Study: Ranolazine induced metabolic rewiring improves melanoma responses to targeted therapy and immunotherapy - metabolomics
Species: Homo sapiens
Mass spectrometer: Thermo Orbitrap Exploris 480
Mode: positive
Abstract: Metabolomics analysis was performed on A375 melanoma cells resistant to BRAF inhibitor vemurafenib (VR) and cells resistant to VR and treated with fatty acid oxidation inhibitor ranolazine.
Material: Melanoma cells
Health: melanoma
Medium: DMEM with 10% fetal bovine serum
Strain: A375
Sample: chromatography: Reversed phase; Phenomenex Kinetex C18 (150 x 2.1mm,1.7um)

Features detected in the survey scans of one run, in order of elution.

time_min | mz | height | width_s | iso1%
2.26 | 512.416 | 4.7e4 | 4 | -
2.26 | 141.066 | 4.6e4 | 8 | -
2.27 | 195.102 | 8.2e5 | 2 | 12
2.27 | 163.991 | 2.3e5 | 31 | -
2.27 | 167.070 | 2.2e5 | 2 | -
2.27 | 230.211 | 1.4e5 | 2 | -
2.27 | 421.767 | 5.8e4 | 10 | -
2.27 | 107.061 | 5.5e4 | 3 | -
2.27 | 131.035 | 4.9e4 | 11 | -
2.27 | 182.009 | 3.1e5 | 2 | -
2.27 | 279.159 | 9.3e4 | 1 | -
2.27 | 112.520 | 9.0e4 | 8 | -
2.27 | 136.022 | 4.5e4 | 21 | -
2.27 | 798.540 | 4.1e4 | 2 | -
2.28 | 244.227 | 4.8e4 | 2 | -
2.28 | 468.390 | 5.6e4 | 5 | -
2.28 | 115.964 | 3.8e4 | 5 | -
2.29 | 126.103 | 6.5e5 | 3 | 7
2.29 | 111.092 | 6.3e5 | 3 | -
2.29 | 153.113 | 3.7e5 | 3 | -
2.29 | 90.008 | 2.9e5 | 9 | -
2.29 | 167.129 | 2.1e5 | 5 | -
2.29 | 114.103 | 1.4e5 | 2 | -
2.29 | 154.134 | 1.1e5 | 10 | -
2.29 | 179.129 | 9.5e4 | 4 | -
2.29 | 181.145 | 9.4e4 | 4 | -
2.29 | 150.103 | 8.4e4 | 4 | -
2.29 | 166.134 | 7.8e4 | 5 | -
2.29 | 208.156 | 6.4e4 | 4 | -
2.29 | 175.098 | 6.2e4 | 3 | -
2.29 | 385.725 | 5.4e4 | 5 | -
2.29 | 115.123 | 5.3e4 | 5 | -
2.29 | 424.363 | 5.1e4 | 4 | -
2.29 | 129.122 | 5.1e4 | 5 | -
2.29 | 162.076 | 5.0e4 | 12 | -
2.29 | 193.145 | 4.7e4 | 2 | -
2.29 | 357.301 | 4.3e4 | 3 | -
2.29 | 130.098 | 3.9e4 | 3 | -
2.29 | 112.087 | 4.5e5 | 3 | -
2.29 | 502.293 | 3.8e5 | 2 | 28
2.29 | 70.065 | 1.7e5 | 1 | -
2.29 | 227.410 | 1.3e5 | 2 | -
2.29 | 138.995 | 7.0e4 | 14 | -
2.29 | 209.013 | 4.8e4 | 19 | -
2.29 | 84.056 | 4.4e4 | 2 | -
2.29 | 206.140 | 4.2e4 | 3 | -
2.29 | 190.109 | 4.0e4 | 3 | -
2.29 | 279.232 | 3.9e4 | 3 | -
2.30 | 278.610 | 4.7e4 | 2 | -
2.30 | 305.232 | 4.0e4 | 1 | -
2.30 | 105.520 | 5.6e4 | 15 | -
2.30 | 117.028 | 4.4e4 | 12 | -
2.31 | 248.148 | 7.4e4 | 15 | -
2.31 | 354.285 | 4.2e4 | 2 | -
2.31 | 732.589 | 3.7e4 | 4 | -
2.31 | 184.986 | 3.7e5 | 15 | -
2.31 | 129.066 | 1.0e5 | 3 | -
2.31 | 178.068 | 6.0e4 | 1 | -
2.31 | 558.421 | 5.5e4 | 3 | -
2.31 | 165.991 | 4.3e4 | 9 | -
2.31 | 156.150 | 4.1e4 | 5 | -
2.32 | 447.180 | 5.7e5 | 1 | 22
2.32 | 526.223 | 4.7e5 | 1 | 28
2.32 | 490.222 | 1.8e5 | 1 | 36
2.32 | 469.162 | 1.3e5 | 1 | -
2.32 | 514.395 | 1.1e5 | 1 | -
2.32 | 341.138 | 7.4e4 | 1 | -
2.32 | 566.111 | 7.2e4 | 1 | -
2.32 | 446.274 | 4.1e4 | 2 | -
2.33 | 131.534 | 3.4e5 | 14 | -
2.33 | 280.263 | 2.9e5 | 2 | 22
2.33 | 470.369 | 8.6e4 | 2 | -
2.33 | 197.154 | 5.4e4 | 1 | -
2.33 | 121.064 | 5.3e4 | 5 | -
2.33 | 141.959 | 6.1e5 | 24 | -
2.33 | 146.980 | 4.7e5 | 16 | -
2.33 | 554.288 | 2.0e5 | 1 | 33
2.33 | 100.063 | 1.4e5 | 4 | -
2.33 | 426.343 | 1.2e5 | 2 | -
2.33 | 207.018 | 1.2e5 | 31 | -
2.33 | 79.029 | 6.8e4 | 31 | -
2.33 | 170.118 | 4.2e4 | 12 | -
2.33 | 738.506 | 3.9e4 | 2 | -
2.34 | 209.154 | 3.7e5 | 1 | -
2.34 | 111.522 | 1.9e5 | 23 | -
2.34 | 382.316 | 1.7e5 | 1 | -
2.34 | 99.014 | 1.5e5 | 5 | -
2.34 | 109.524 | 6.9e4 | 8 | -
2.34 | 387.272 | 6.5e4 | 2 | -
2.34 | 353.269 | 4.7e4 | 4 | -
2.34 | 749.588 | 4.0e4 | 12 | -
2.34 | 143.959 | 3.9e4 | 8 | -
2.34 | 321.264 | 1.0e5 | 2 | -
2.34 | 345.185 | 7.3e4 | 2 | -
2.34 | 243.135 | 4.5e4 | 1 | -
2.34 | 139.123 | 4.1e4 | 2 | -
2.34 | 126.103 | 7.1e5 | 2 | -
2.34 | 113.107 | 2.8e5 | 2 | -
2.34 | 99.092 | 2.5e5 | 2 | -
2.34 | 401.341 | 1.9e5 | 3 | 27
